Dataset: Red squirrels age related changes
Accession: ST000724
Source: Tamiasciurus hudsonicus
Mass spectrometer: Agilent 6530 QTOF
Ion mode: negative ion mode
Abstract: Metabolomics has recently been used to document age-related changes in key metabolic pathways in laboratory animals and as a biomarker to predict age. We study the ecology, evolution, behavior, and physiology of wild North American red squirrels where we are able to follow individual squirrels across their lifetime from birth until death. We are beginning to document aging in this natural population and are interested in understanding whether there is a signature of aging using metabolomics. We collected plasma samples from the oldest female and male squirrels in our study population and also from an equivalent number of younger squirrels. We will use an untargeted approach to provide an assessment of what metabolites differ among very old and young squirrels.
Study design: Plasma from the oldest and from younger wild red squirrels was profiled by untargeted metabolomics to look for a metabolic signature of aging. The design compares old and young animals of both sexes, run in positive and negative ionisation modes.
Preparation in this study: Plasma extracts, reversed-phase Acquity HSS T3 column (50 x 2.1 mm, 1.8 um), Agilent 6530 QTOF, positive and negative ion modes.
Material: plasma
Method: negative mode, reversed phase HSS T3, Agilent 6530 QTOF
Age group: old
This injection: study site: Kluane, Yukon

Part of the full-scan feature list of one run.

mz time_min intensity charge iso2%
227.090 13.29 1.1e4 1 -
341.194 13.29 3.3e3 - -
523.220 13.29 2.9e3 1 -
183.102 13.30 1.7e3 - -
703.283 13.31 2.7e3 1 -
521.204 13.32 3.1e3 1 -
513.270 13.33 4.4e3 1 -
213.113 13.34 3.1e3 - -
557.260 13.38 6.1e3 1 9
511.253 13.40 6.4e3 - -
361.187 13.40 1.8e3 - -
529.265 13.40 5.5e3 - -
527.250 13.41 3.9e3 1 -
499.291 13.42 6.9e3 1 8
263.096 13.42 4.5e3 1 9
531.278 13.43 1.9e3 - -
495.234 13.43 1.8e3 - -
385.170 13.44 3.4e3 1 -
481.173 13.45 3.9e3 - -
179.056 13.45 1.8e3 - -
291.145 13.46 6.4e3 - -
316.123 13.46 1.9e3 - -
190.931 13.46 1.9e3 - -
134.867 13.49 2.2e3 - -
505.208 13.50 2.2e3 1 -
164.927 13.50 1.8e3 - -
203.129 13.51 6.6e3 1 -
197.022 13.51 1.7e3 - -
223.097 13.52 2.3e3 - -
411.238 13.55 8.7e3 1 -
523.219 13.55 8.3e3 1 -
271.154 13.55 2.6e3 1 -
347.174 13.55 1.7e3 - -
401.204 13.56 7.2e3 1 35
530.278 13.56 2.0e3 - -
363.151 13.57 1.7e3 - -
229.144 13.59 6.4e3 1 -
313.120 13.59 2.4e3 - -
405.192 13.60 1.2e4 1 7
422.183 13.60 2.5e3 1 -
